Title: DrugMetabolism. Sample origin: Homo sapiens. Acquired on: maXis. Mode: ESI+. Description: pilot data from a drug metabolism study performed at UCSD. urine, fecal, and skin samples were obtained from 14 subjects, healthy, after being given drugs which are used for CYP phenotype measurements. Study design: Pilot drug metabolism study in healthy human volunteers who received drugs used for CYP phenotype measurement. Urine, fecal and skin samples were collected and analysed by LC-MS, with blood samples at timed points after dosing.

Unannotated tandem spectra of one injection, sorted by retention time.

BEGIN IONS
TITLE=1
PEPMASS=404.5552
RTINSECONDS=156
86.095 432
156.113 219
159.083 276
173.127 663
175.116 434
199.180 190
201.121 289
234.119 239
251.145 723
270.136 291
271.171 315
272.173 234
280.171 198
288.201 999
289.206 252
304.157 328
324.146 278
327.156 359
392.874 182
398.885 419
401.283 734
402.280 351
END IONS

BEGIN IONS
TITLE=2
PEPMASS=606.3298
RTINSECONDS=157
166.062 185
228.163 86
233.136 102
234.124 156
251.147 274
324.139 102
338.834 102
341.184 83
348.891 127
401.079 102
444.874 115
454.205 115
454.300 115
461.214 99
507.250 108
511.906 89
519.275 124
524.061 121
528.169 95
537.609 115
552.759 102
606.327 999
END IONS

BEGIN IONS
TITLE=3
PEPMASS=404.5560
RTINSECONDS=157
86.097 478
113.076 217
166.060 541
173.129 457
175.117 301
201.127 265
234.125 265
247.141 173
251.148 999
288.200 851
289.202 478
313.156 213
317.654 213
318.147 317
353.670 209
354.662 177
361.192 177
370.214 173
397.705 173
399.213 205
401.280 911
402.281 253
END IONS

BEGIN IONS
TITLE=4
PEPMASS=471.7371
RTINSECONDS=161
86.096 999
110.071 82
111.073 50
122.976 49
132.101 414
133.107 118
173.132 72
245.183 218
288.113 72
296.151 193
299.106 67
306.113 59
307.117 62
324.141 229
335.655 82
340.148 65
349.159 49
394.071 61
397.685 69
435.167 68
453.194 58
454.188 64
END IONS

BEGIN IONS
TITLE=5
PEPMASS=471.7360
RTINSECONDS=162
86.096 999
132.098 385
133.103 109
138.063 78
155.113 51
173.129 134
201.122 70
245.184 134
296.136 83
306.115 107
324.139 90
325.144 87
335.657 54
341.141 53
349.661 63
350.865 59
386.818 54
386.953 53
387.261 56
402.068 63
451.136 56
457.202 59
END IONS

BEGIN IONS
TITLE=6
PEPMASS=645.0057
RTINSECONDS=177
158.961 257
190.896 229
214.833 266
256.974 293
264.930 247
287.134 312
292.933 284
333.894 312
334.790 229
354.946 403
368.895 431
370.026 275
373.789 312
386.785 257
402.934 257
453.146 229
461.954 247
488.858 302
508.822 247
602.880 229
603.186 247
645.014 999
END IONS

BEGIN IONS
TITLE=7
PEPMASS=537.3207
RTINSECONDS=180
80.951 176
82.944 101
135.006 104
175.096 111
201.060 85
285.098 85
289.103 85
299.157 82
307.048 131
329.204 78
333.133 98
361.071 85
366.816 91
371.047 82
390.787 98
394.344 134
430.751 98
446.492 108
462.752 127
494.944 108
505.239 82
537.327 999
END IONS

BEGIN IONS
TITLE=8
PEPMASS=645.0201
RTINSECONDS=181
80.946 280
134.998 585
162.916 438
203.051 353
333.076 244
339.009 256
365.937 329
380.857 304
442.904 232
444.828 390
469.127 292
527.810 256
530.722 365
541.596 244
544.887 341
576.865 560
603.328 512
622.011 268
645.028 999
END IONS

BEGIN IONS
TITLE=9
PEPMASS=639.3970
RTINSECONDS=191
155.098 754
216.918 621
246.119 732
271.100 555
287.113 666
355.260 599
422.086 732
424.896 999
446.870 621
447.138 577
461.309 621
466.875 666
477.107 754
504.910 577
513.742 710
533.870 688
556.825 644
560.977 599
572.948 599
575.958 932
599.009 577
624.975 666
END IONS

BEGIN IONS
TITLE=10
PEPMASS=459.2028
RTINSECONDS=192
99.986 120
107.970 106
135.001 56
223.108 120
240.916 65
241.122 79
265.149 235
283.170 999
284.168 156
329.049 59
334.914 59
351.070 62
356.970 65
366.049 56
400.810 47
457.181 71
END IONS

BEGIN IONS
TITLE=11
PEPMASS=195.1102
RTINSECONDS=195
98.983 130
116.996 72
125.033 69
152.966 104
159.021 107
188.951 72
195.113 999
END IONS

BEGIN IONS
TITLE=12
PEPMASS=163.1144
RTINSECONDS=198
85.100 208
86.004 219
95.008 247
109.017 191
110.038 550
115.957 163
116.967 999
118.996 230
130.023 107
131.055 135
137.055 348
139.055 213
140.059 354
141.003 152
145.167 185
146.058 236
149.065 819
159.826 191
160.076 432
163.111 264
END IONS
